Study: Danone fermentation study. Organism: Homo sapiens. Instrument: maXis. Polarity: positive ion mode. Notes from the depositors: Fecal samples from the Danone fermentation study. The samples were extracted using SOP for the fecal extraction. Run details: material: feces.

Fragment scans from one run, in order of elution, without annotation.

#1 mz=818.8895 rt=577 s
(87.078 243)|(99.118 419)|(157.182 248)|(158.187 228)|(337.238 162)|(535.475 505)|(536.468 459)|(764.494 459)|(764.818 439)|(764.901 179)|(765.155 999)|(765.500 170)|(783.178 150)|(798.366 208)|(798.863 202)|(814.845 280)|(815.361 517)|(815.881 955)|(816.359 425)|(816.876 346)|(816.929 179)|(818.888 583)

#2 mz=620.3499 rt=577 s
(81.062 525)|(99.118 525)|(117.134 893)|(175.195 464)|(186.195 757)|(215.225 806)|(233.265 471)|(247.926 890)|(248.260 458)|(267.280 403)|(273.289 628)|(313.317 822)|(331.337 442)|(380.392 999)|(389.400 783)|(409.419 542)|(409.918 564)|(447.466 925)|(467.488 567)|(496.515 432)|(505.525 680)|(525.556 435)

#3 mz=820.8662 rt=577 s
(87.079 77)|(117.135 139)|(157.180 211)|(158.184 63)|(175.199 90)|(206.216 85)|(233.263 121)|(322.341 60)|(337.228 166)|(585.623 62)|(764.478 269)|(764.819 351)|(765.147 188)|(765.485 125)|(797.842 82)|(798.858 96)|(816.868 95)|(816.913 64)|(817.861 67)|(818.387 348)|(818.884 326)|(820.866 999)

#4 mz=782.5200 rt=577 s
(87.078 999)|(115.118 240)|(117.136 525)|(215.225 186)|(302.330 225)|(331.332 198)|(337.232 201)|(351.369 192)|(362.736 207)|(365.278 243)|(438.470 216)|(438.948 243)|(466.481 195)|(495.508 189)|(496.519 240)|(679.716 213)|(700.247 270)|(778.896 207)|(779.810 366)|(780.810 192)|(780.852 261)|(782.513 873)

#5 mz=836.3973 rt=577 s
(87.076 134)|(115.120 106)|(117.136 312)|(157.182 238)|(175.196 142)|(325.682 142)|(337.232 289)|(438.461 141)|(447.461 180)|(466.984 130)|(467.483 140)|(496.516 127)|(554.581 189)|(563.606 120)|(783.159 149)|(783.835 137)|(784.162 395)|(784.502 222)|(795.855 113)|(833.427 138)|(833.901 178)|(836.398 999)

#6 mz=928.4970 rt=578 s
(87.077 257)|(115.118 234)|(117.135 369)|(175.197 315)|(273.295 262)|(389.400 337)|(447.464 433)|(448.470 206)|(505.528 558)|(563.589 500)|(621.655 616)|(679.718 664)|(680.732 243)|(737.781 708)|(738.776 290)|(795.844 415)|(796.842 238)|(853.913 443)|(907.962 329)|(908.465 234)|(911.971 357)|(928.492 999)

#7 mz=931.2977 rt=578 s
(87.061 73)|(117.115 69)|(175.166 52)|(389.324 107)|(447.376 92)|(505.435 107)|(563.484 117)|(621.540 102)|(622.540 59)|(679.589 116)|(680.599 55)|(737.644 84)|(795.696 92)|(853.745 82)|(907.789 75)|(908.292 58)|(927.396 51)|(928.314 256)|(928.819 229)|(929.341 873)|(929.752 56)|(931.299 999)

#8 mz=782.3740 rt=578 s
(81.046 292)|(87.060 644)|(99.098 259)|(117.112 277)|(157.151 418)|(166.162 270)|(175.166 237)|(305.933 381)|(447.372 237)|(467.400 300)|(495.921 281)|(496.425 363)|(505.437 396)|(525.460 255)|(563.489 248)|(679.586 459)|(680.596 240)|(738.654 240)|(779.646 348)|(779.731 277)|(780.648 289)|(782.376 999)

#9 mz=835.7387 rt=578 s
(99.101 91)|(101.115 85)|(157.148 87)|(244.209 91)|(337.168 123)|(345.294 78)|(447.370 75)|(467.396 162)|(496.421 80)|(506.439 98)|(525.449 128)|(554.473 88)|(612.524 88)|(679.605 75)|(783.009 136)|(783.690 206)|(784.014 174)|(784.364 205)|(795.699 100)|(833.259 108)|(833.757 118)|(835.738 999)

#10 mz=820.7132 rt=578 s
(99.100 91)|(157.153 125)|(206.180 127)|(234.225 68)|(235.206 79)|(337.166 123)|(338.170 98)|(371.305 74)|(429.359 83)|(764.327 169)|(764.672 287)|(764.991 91)|(765.339 90)|(765.676 73)|(797.708 84)|(798.212 175)|(816.216 103)|(817.202 90)|(817.762 97)|(818.234 282)|(818.734 351)|(820.708 999)

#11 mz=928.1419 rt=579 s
(87.043 282)|(99.080 133)|(117.090 132)|(175.133 84)|(389.252 87)|(447.294 103)|(505.337 120)|(563.378 170)|(621.419 138)|(622.429 88)|(679.453 128)|(680.465 84)|(737.506 202)|(795.548 157)|(853.588 121)|(907.609 191)|(908.112 234)|(908.617 179)|(921.160 114)|(925.667 196)|(926.164 149)|(928.147 999)

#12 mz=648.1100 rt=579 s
(117.092 35)|(215.143 22)|(247.831 24)|(313.192 22)|(337.104 999)|(338.108 160)|(646.431 62)|(648.107 316)

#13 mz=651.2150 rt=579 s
(337.104 999)|(338.109 170)|(339.110 25)|(647.437 41)|(647.770 39)|(648.108 251)|(648.442 240)|(648.776 146)|(649.118 56)

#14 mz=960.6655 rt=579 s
(99.082 28)|(157.119 42)|(337.106 157)|(338.108 30)|(429.288 43)|(505.330 34)|(783.550 35)|(793.536 44)|(795.547 31)|(796.538 29)|(853.600 35)|(873.076 47)|(911.610 48)|(931.644 54)|(956.743 32)|(957.004 45)|(957.176 50)|(957.665 133)|(957.996 92)|(958.177 190)|(958.701 211)|(960.668 999)

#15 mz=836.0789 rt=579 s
(99.080 98)|(117.089 136)|(233.174 84)|(273.188 109)|(305.874 94)|(313.201 86)|(337.103 225)|(380.254 106)|(389.257 93)|(447.288 148)|(467.300 84)|(583.385 84)|(728.482 105)|(783.192 91)|(783.525 122)|(783.879 312)|(784.197 298)|(784.541 133)|(785.203 96)|(833.106 170)|(833.602 153)|(836.079 999)

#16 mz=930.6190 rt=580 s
(87.044 101)|(117.090 43)|(175.133 21)|(233.174 23)|(313.198 20)|(371.242 20)|(447.291 20)|(505.333 37)|(563.376 35)|(621.424 37)|(679.463 42)|(737.497 27)|(795.553 36)|(907.614 87)|(908.122 66)|(908.615 26)|(911.617 19)|(926.683 30)|(927.701 21)|(928.143 287)|(928.646 312)|(930.622 999)

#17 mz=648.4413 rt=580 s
(117.091 39)|(175.136 20)|(273.189 20)|(302.209 29)|(305.883 26)|(337.106 999)|(338.107 129)|(371.246 23)|(389.261 26)|(496.322 20)|(505.328 35)|(563.381 25)|(621.414 23)|(646.454 26)|(646.800 36)|(646.930 38)|(648.447 460)

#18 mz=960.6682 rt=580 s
(157.122 24)|(159.134 30)|(175.133 26)|(337.109 40)|(389.253 33)|(447.322 26)|(502.891 24)|(622.413 37)|(679.472 25)|(737.508 36)|(784.216 32)|(795.542 34)|(874.101 27)|(931.646 25)|(957.173 26)|(957.308 36)|(957.682 112)|(958.193 181)|(958.329 31)|(958.682 192)|(958.776 41)|(960.669 999)

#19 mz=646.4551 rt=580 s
(81.030 45)|(99.079 41)|(117.090 75)|(186.123 86)|(215.146 72)|(267.177 112)|(273.185 55)|(305.871 60)|(337.045 32)|(337.106 999)|(389.253 41)|(409.280 35)|(447.299 37)|(467.305 57)|(643.419 35)|(643.452 33)

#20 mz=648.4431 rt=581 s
(81.031 36)|(117.089 36)|(157.104 25)|(175.133 23)|(186.121 35)|(215.145 27)|(233.174 23)|(244.165 38)|(247.829 27)|(267.181 35)|(325.223 35)|(337.105 999)|(338.107 177)|(409.269 21)|(438.283 23)|(467.306 24)|(505.343 25)|(563.390 21)|(640.789 24)|(646.444 56)|(646.792 28)|(648.445 722)

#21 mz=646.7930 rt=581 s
(99.080 156)|(117.092 162)|(175.133 77)|(186.123 50)|(233.169 79)|(243.159 48)|(247.831 50)|(267.173 119)|(273.186 48)|(302.211 54)|(313.202 52)|(337.105 999)|(338.104 79)|(361.234 83)|(364.248 63)|(447.290 82)|(487.323 48)|(496.332 68)|(563.377 58)|(621.417 68)|(643.508 61)|(646.790 71)

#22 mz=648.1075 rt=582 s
(81.029 19)|(99.082 23)|(117.091 53)|(157.121 26)|(175.133 20)|(186.124 39)|(215.143 38)|(233.173 30)|(247.829 65)|(267.177 25)|(273.181 27)|(302.206 27)|(305.873 34)|(337.105 924)|(338.107 95)|(409.279 21)|(447.285 20)|(505.344 21)|(563.373 34)|(621.412 20)|(646.456 91)|(648.110 999)

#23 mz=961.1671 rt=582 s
(81.030 19)|(87.044 19)|(99.080 21)|(337.105 19)|(505.345 22)|(563.372 18)|(621.413 36)|(679.464 31)|(737.497 22)|(795.547 27)|(796.556 17)|(853.562 18)|(853.596 25)|(911.629 21)|(957.671 53)|(957.974 22)|(958.193 138)|(958.694 172)|(959.193 89)|(959.568 20)|(959.663 201)|(961.170 999)

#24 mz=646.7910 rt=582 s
(117.089 80)|(157.126 57)|(175.131 120)|(186.122 87)|(215.148 84)|(267.178 78)|(267.848 54)|(306.212 70)|(325.221 76)|(337.106 999)|(338.108 111)|(389.254 84)|(418.298 55)|(429.280 63)|(447.294 88)|(467.815 55)|(505.344 56)|(563.373 84)|(621.423 117)|(622.428 61)|(641.103 73)|(644.451 62)

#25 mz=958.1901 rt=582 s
(87.044 120)|(117.090 140)|(175.135 99)|(186.124 110)|(309.223 97)|(337.108 132)|(389.248 120)|(447.290 186)|(505.336 127)|(563.381 209)|(622.415 93)|(679.460 139)|(735.484 99)|(737.502 124)|(795.547 207)|(853.577 188)|(899.620 102)|(911.617 145)|(912.634 94)|(955.715 204)|(956.208 124)|(958.188 999)

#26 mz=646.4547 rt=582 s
(81.031 123)|(117.091 245)|(175.132 116)|(185.115 74)|(233.174 144)|(244.164 77)|(247.831 105)|(248.165 77)|(267.177 147)|(273.184 108)|(305.872 162)|(325.223 101)|(331.209 74)|(337.105 999)|(389.253 106)|(438.288 86)|(447.289 109)|(467.310 100)|(505.333 93)|(563.381 120)|(621.415 153)|(646.457 156)

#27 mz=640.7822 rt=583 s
(81.030 171)|(99.080 332)|(108.085 176)|(117.090 454)|(175.134 150)|(215.140 248)|(247.830 262)|(267.184 196)|(268.181 154)|(273.182 173)|(302.210 361)|(371.241 259)|(409.268 173)|(409.773 164)|(438.790 166)|(447.291 340)|(505.339 229)|(563.375 175)|(637.191 311)|(638.094 617)|(638.424 999)|(638.760 309)

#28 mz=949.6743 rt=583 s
(117.090 314)|(157.123 114)|(175.133 182)|(186.123 205)|(234.177 133)|(273.187 153)|(302.210 207)|(331.228 196)|(389.274 135)|(505.339 244)|(563.381 166)|(619.409 116)|(622.430 106)|(679.463 213)|(737.510 191)|(795.549 100)|(853.578 139)|(945.643 721)|(946.140 999)|(946.650 497)|(947.142 291)|(947.646 100)

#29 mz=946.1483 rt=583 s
(99.080 130)|(101.094 146)|(117.088 257)|(175.132 140)|(215.144 138)|(233.174 188)|(235.163 102)|(244.166 100)|(302.207 109)|(331.227 166)|(447.294 147)|(505.344 106)|(563.381 143)|(621.417 192)|(679.464 122)|(737.506 180)|(853.590 115)|(943.169 289)|(943.661 157)|(944.172 153)|(944.633 126)|(946.151 999)

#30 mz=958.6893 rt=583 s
(87.043 102)|(99.082 80)|(117.089 100)|(175.133 108)|(273.183 50)|(337.104 67)|(447.299 52)|(505.335 70)|(563.374 88)|(619.407 55)|(621.418 128)|(679.458 95)|(680.458 57)|(737.509 141)|(795.539 96)|(853.581 122)|(911.626 85)|(955.721 103)|(956.220 85)|(956.711 72)|(957.179 107)|(958.690 999)

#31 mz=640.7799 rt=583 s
(81.030 216)|(117.090 464)|(157.122 197)|(175.134 500)|(186.123 228)|(233.174 233)|(248.166 401)|(267.178 310)|(273.184 200)|(371.239 372)|(389.255 233)|(409.270 194)|(438.290 238)|(445.273 189)|(447.298 459)|(467.311 288)|(495.320 243)|(505.337 248)|(638.091 811)|(638.428 999)|(638.767 415)|(639.099 303)

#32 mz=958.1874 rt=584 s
(117.091 92)|(157.123 103)|(175.132 106)|(331.207 55)|(389.253 88)|(447.295 86)|(505.335 115)|(563.376 131)|(621.419 168)|(679.459 219)|(680.469 55)|(737.505 141)|(738.504 56)|(795.545 148)|(853.588 96)|(854.591 72)|(911.634 105)|(912.624 97)|(949.690 59)|(955.701 127)|(956.207 128)|(958.189 999)

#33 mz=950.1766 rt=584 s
(99.079 175)|(115.077 188)|(117.090 461)|(157.122 327)|(175.132 369)|(215.144 234)|(233.173 302)|(244.166 293)|(273.187 354)|(302.208 318)|(302.709 199)|(360.251 191)|(563.385 160)|(621.419 425)|(679.460 287)|(680.464 180)|(737.499 280)|(795.548 279)|(945.642 378)|(946.140 999)|(946.650 585)|(947.147 403)

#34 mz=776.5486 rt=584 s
(81.030 386)|(99.079 481)|(117.091 559)|(157.122 591)|(175.130 466)|(244.167 356)|(267.176 586)|(305.873 330)|(325.224 315)|(380.251 330)|(409.269 356)|(409.769 330)|(438.289 676)|(447.294 443)|(467.315 621)|(467.805 398)|(496.330 999)|(505.340 588)|(525.356 468)|(554.378 496)|(621.414 759)|(737.508 533)

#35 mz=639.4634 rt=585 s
(81.031 598)|(87.043 549)|(99.080 839)|(117.089 733)|(175.131 601)|(186.122 701)|(247.830 741)|(248.164 601)|(267.176 784)|(273.186 490)|(286.861 512)|(380.245 644)|(389.253 999)|(409.261 595)|(438.286 833)|(447.297 701)|(467.307 447)|(496.326 423)|(505.332 452)|(554.382 487)|(621.416 647)|(637.437 735)

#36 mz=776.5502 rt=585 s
(81.031 474)|(87.044 593)|(99.079 505)|(117.092 999)|(157.122 576)|(175.133 553)|(233.175 511)|(305.870 457)|(306.208 471)|(409.272 601)|(438.289 841)|(447.295 669)|(467.310 618)|(496.337 485)|(505.337 621)|(525.352 463)|(525.848 398)|(554.382 457)|(554.873 505)|(563.373 418)|(621.420 415)|(737.494 451)

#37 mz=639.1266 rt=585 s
(99.081 793)|(117.091 990)|(118.095 497)|(175.131 993)|(186.124 586)|(244.164 595)|(247.832 928)|(267.180 555)|(286.862 472)|(302.209 509)|(305.874 503)|(331.238 447)|(380.248 537)|(389.255 999)|(409.267 934)|(438.286 879)|(447.294 759)|(467.310 679)|(496.334 691)|(505.334 552)|(563.374 836)|(621.413 580)

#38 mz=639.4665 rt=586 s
(99.080 841)|(117.089 999)|(157.125 375)|(175.133 713)|(186.124 484)|(233.177 461)|(247.832 799)|(248.164 426)|(273.191 398)|(351.228 496)|(380.246 421)|(389.255 701)|(409.269 619)|(438.290 836)|(447.291 692)|(467.307 720)|(467.806 547)|(496.837 557)|(505.333 482)|(563.382 394)|(636.926 512)|(637.435 410)

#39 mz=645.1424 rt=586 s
(81.031 541)|(99.080 407)|(117.090 999)|(175.134 392)|(186.122 295)|(215.146 471)|(244.164 470)|(247.830 546)|(248.166 412)|(267.179 392)|(305.871 461)|(325.222 357)|(331.211 303)|(389.253 566)|(409.266 362)|(438.291 425)|(438.790 375)|(447.295 921)|(505.339 764)|(563.376 543)|(621.418 661)|(622.419 295)

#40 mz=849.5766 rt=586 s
(87.044 58)|(99.082 108)|(101.069 55)|(157.127 56)|(235.160 46)|(247.833 46)|(337.102 92)|(365.134 98)|(371.233 46)|(488.335 50)|(713.180 49)|(827.080 79)|(827.598 45)|(845.090 62)|(845.576 75)|(845.619 57)|(846.591 95)|(847.037 61)|(847.104 391)|(847.252 77)|(847.600 459)|(849.581 999)

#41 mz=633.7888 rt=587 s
(81.031 385)|(87.043 322)|(99.082 354)|(108.085 467)|(117.090 888)|(137.105 324)|(166.127 359)|(175.132 999)|(186.122 510)|(195.150 234)|(195.802 207)|(197.112 193)|(206.142 230)|(215.153 600)|(224.167 224)|(233.177 467)|(273.189 195)|(302.204 205)|(389.253 377)|(447.296 365)|(621.419 191)|(631.406 544)

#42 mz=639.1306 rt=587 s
(81.031 517)|(99.080 467)|(117.091 909)|(175.134 508)|(186.124 515)|(215.142 537)|(233.174 637)|(244.166 499)|(247.830 999)|(267.177 727)|(351.226 398)|(380.245 479)|(389.253 429)|(409.270 999)|(409.769 511)|(438.289 490)|(447.289 805)|(467.307 700)|(467.816 409)|(505.336 553)|(563.380 529)|(621.424 540)

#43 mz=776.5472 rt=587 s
(81.031 553)|(87.045 612)|(99.080 999)|(115.076 469)|(117.091 668)|(175.133 685)|(233.175 974)|(244.167 575)|(267.179 553)|(344.902 595)|(380.246 573)|(438.294 606)|(438.791 662)|(447.289 738)|(467.313 687)|(496.330 578)|(496.836 494)|(525.356 676)|(554.374 620)|(554.874 528)|(563.375 561)|(737.510 743)

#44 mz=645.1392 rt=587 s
(81.030 557)|(99.080 599)|(101.095 461)|(117.091 825)|(175.131 514)|(186.124 677)|(215.144 680)|(247.828 788)|(267.177 541)|(305.872 486)|(325.220 463)|(331.207 465)|(389.250 999)|(409.271 659)|(438.292 536)|(447.292 762)|(467.304 649)|(467.812 461)|(496.327 486)|(505.334 855)|(563.373 832)|(621.415 788)

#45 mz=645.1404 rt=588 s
(99.081 389)|(117.091 487)|(175.132 723)|(186.124 432)|(215.145 648)|(247.830 466)|(267.174 943)|(305.873 481)|(313.198 430)|(380.244 509)|(389.250 782)|(409.269 511)|(409.770 425)|(438.290 585)|(447.293 972)|(448.295 450)|(467.310 581)|(496.330 589)|(505.335 690)|(525.357 410)|(563.381 744)|(621.412 999)

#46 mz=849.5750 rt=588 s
(101.097 58)|(117.089 45)|(157.123 87)|(158.128 44)|(233.177 58)|(246.926 52)|(293.707 44)|(476.336 52)|(513.229 37)|(805.551 77)|(826.579 99)|(827.058 46)|(827.086 56)|(845.074 50)|(845.584 73)|(845.630 93)|(846.100 41)|(847.100 198)|(847.601 301)|(847.681 57)|(847.804 44)|(849.579 999)

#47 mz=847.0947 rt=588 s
(87.045 102)|(99.080 341)|(117.092 159)|(200.104 96)|(337.109 148)|(565.409 93)|(679.460 165)|(784.210 100)|(808.000 119)|(826.577 369)|(827.071 195)|(827.566 206)|(829.458 106)|(842.918 213)|(843.246 228)|(843.555 966)|(843.973 135)|(844.066 465)|(844.570 999)|(844.673 132)|(845.087 699)|(847.095 625)

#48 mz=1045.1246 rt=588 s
(959.642 101)|(960.134 86)|(960.209 25)|(960.525 22)|(960.665 885)|(960.924 26)|(961.167 999)|(961.315 24)|(961.533 31)|(961.671 494)|(962.172 274)|(962.660 64)|(963.172 30)|(1017.658 26)|(1040.663 25)

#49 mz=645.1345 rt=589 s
(81.031 470)|(99.081 800)|(117.091 763)|(175.131 688)|(186.124 751)|(215.144 515)|(233.175 539)|(244.163 519)|(247.831 780)|(267.178 830)|(273.184 583)|(305.872 847)|(389.249 632)|(409.267 583)|(409.769 515)|(438.289 757)|(447.295 999)|(467.310 606)|(496.324 560)|(505.336 976)|(563.378 616)|(621.417 642)

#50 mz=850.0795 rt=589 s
(87.043 105)|(88.049 35)|(157.122 59)|(175.988 35)|(235.160 34)|(236.164 36)|(261.183 34)|(295.184 44)|(337.100 72)|(686.380 35)|(747.486 41)|(793.585 41)|(805.549 35)|(826.580 53)|(827.069 63)|(846.065 35)|(846.561 41)|(847.098 267)|(847.597 224)|(848.096 210)|(848.579 138)|(850.073 999)

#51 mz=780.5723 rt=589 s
(87.044 450)|(99.082 355)|(117.091 687)|(175.130 315)|(305.873 506)|(325.218 629)|(409.269 296)|(438.289 424)|(438.790 312)|(447.295 546)|(467.311 458)|(467.810 407)|(496.331 999)|(496.836 570)|(505.333 519)|(525.351 706)|(554.372 682)|(563.380 384)|(583.392 374)|(679.461 381)|(737.499 412)|(738.505 305)

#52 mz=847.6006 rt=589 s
(99.082 168)|(117.093 160)|(157.122 192)|(198.120 152)|(293.213 144)|(337.101 216)|(338.103 141)|(365.139 282)|(595.412 112)|(797.563 133)|(809.004 163)|(826.562 232)|(827.085 525)|(829.048 133)|(843.561 469)|(844.065 919)|(844.574 999)|(845.073 677)|(845.517 170)|(845.579 165)|(845.654 112)|(847.598 618)

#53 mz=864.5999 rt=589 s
(87.043 91)|(157.123 153)|(244.165 82)|(337.106 82)|(365.128 102)|(784.212 74)|(785.510 97)|(841.907 111)|(860.253 126)|(860.591 258)|(860.705 102)|(860.873 94)|(860.931 386)|(861.156 78)|(861.243 244)|(861.586 179)|(861.676 78)|(861.932 102)|(862.128 300)|(862.586 138)|(862.632 169)|(864.604 999)

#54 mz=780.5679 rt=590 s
(99.082 516)|(101.096 482)|(117.090 562)|(175.131 474)|(389.257 472)|(409.268 493)|(409.770 484)|(438.289 834)|(447.287 661)|(467.309 607)|(496.330 703)|(505.333 399)|(525.349 560)|(525.851 439)|(554.374 454)|(554.873 390)|(563.376 397)|(583.391 439)|(612.408 457)|(679.462 564)|(737.504 999)|(780.579 380)

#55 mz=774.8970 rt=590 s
(87.044 775)|(99.081 784)|(101.098 536)|(117.090 794)|(175.132 496)|(186.123 668)|(233.176 812)|(244.165 536)|(247.830 607)|(305.877 739)|(306.206 539)|(325.226 766)|(380.252 576)|(389.255 564)|(409.272 999)|(438.294 772)|(447.297 824)|(467.808 619)|(496.332 843)|(505.331 628)|(525.852 600)|(583.397 892)

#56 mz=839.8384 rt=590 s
(99.081 71)|(115.079 80)|(117.091 84)|(157.120 91)|(158.126 82)|(175.133 88)|(337.105 256)|(371.238 82)|(387.232 78)|(505.343 89)|(777.550 84)|(782.861 83)|(783.204 80)|(783.537 814)|(783.875 999)|(784.210 778)|(784.324 81)|(784.548 424)|(784.876 111)|(836.066 91)|(836.578 152)|(837.078 84)

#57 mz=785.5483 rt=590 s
(117.091 26)|(363.916 24)|(409.267 20)|(467.306 28)|(554.876 21)|(781.884 47)|(782.225 98)|(782.558 55)|(782.885 52)|(783.198 43)|(783.540 780)|(783.876 999)

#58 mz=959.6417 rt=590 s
(87.044 88)|(117.090 88)|(175.133 56)|(203.130 44)|(447.296 56)|(505.336 76)|(563.376 83)|(621.422 80)|(679.461 128)|(680.462 44)|(737.502 90)|(795.545 72)|(853.593 81)|(911.625 52)|(936.646 67)|(937.146 50)|(937.649 65)|(955.702 53)|(956.201 49)|(957.166 202)|(957.665 275)|(959.643 999)

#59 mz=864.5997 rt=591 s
(87.045 49)|(117.090 95)|(157.123 74)|(175.035 40)|(177.118 47)|(255.237 60)|(262.259 39)|(337.104 52)|(593.289 49)|(783.534 58)|(786.538 39)|(817.553 42)|(842.255 43)|(860.580 75)|(860.649 44)|(860.923 196)|(861.216 93)|(861.291 72)|(861.579 39)|(862.120 121)|(862.638 148)|(864.599 999)

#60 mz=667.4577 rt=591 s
(81.031 140)|(87.045 113)|(115.072 89)|(215.166 113)|(244.162 81)|(311.293 73)|(325.208 164)|(365.135 158)|(381.937 71)|(383.140 103)|(386.247 83)|(447.277 95)|(648.109 154)|(648.446 208)|(663.478 77)|(664.111 75)|(664.430 93)|(664.975 87)|(665.443 73)|(665.654 97)|(665.730 95)|(667.457 999)

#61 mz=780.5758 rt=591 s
(87.044 465)|(117.090 778)|(157.123 450)|(325.219 583)|(380.247 485)|(389.251 438)|(409.772 457)|(438.291 468)|(438.791 448)|(447.293 914)|(467.312 723)|(496.332 999)|(496.834 440)|(505.337 697)|(525.353 670)|(554.374 674)|(554.879 478)|(563.379 499)|(583.397 489)|(621.416 544)|(679.471 542)|(737.506 633)

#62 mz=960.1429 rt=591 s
(87.043 91)|(117.091 61)|(175.133 44)|(447.293 45)|(505.338 43)|(563.377 59)|(621.419 59)|(622.420 31)|(679.463 87)|(680.470 36)|(737.509 72)|(795.549 55)|(796.546 46)|(853.594 43)|(911.622 35)|(936.642 58)|(937.141 67)|(937.642 40)|(957.160 261)|(957.663 288)|(958.185 554)|(960.144 999)

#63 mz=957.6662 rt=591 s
(87.044 647)|(175.131 208)|(389.252 187)|(447.295 165)|(505.337 195)|(563.378 323)|(621.417 271)|(679.463 387)|(680.462 166)|(737.503 355)|(738.503 204)|(795.539 441)|(796.550 221)|(853.586 201)|(911.628 184)|(936.634 306)|(937.138 424)|(937.642 272)|(954.690 166)|(955.186 167)|(955.688 161)|(957.665 999)
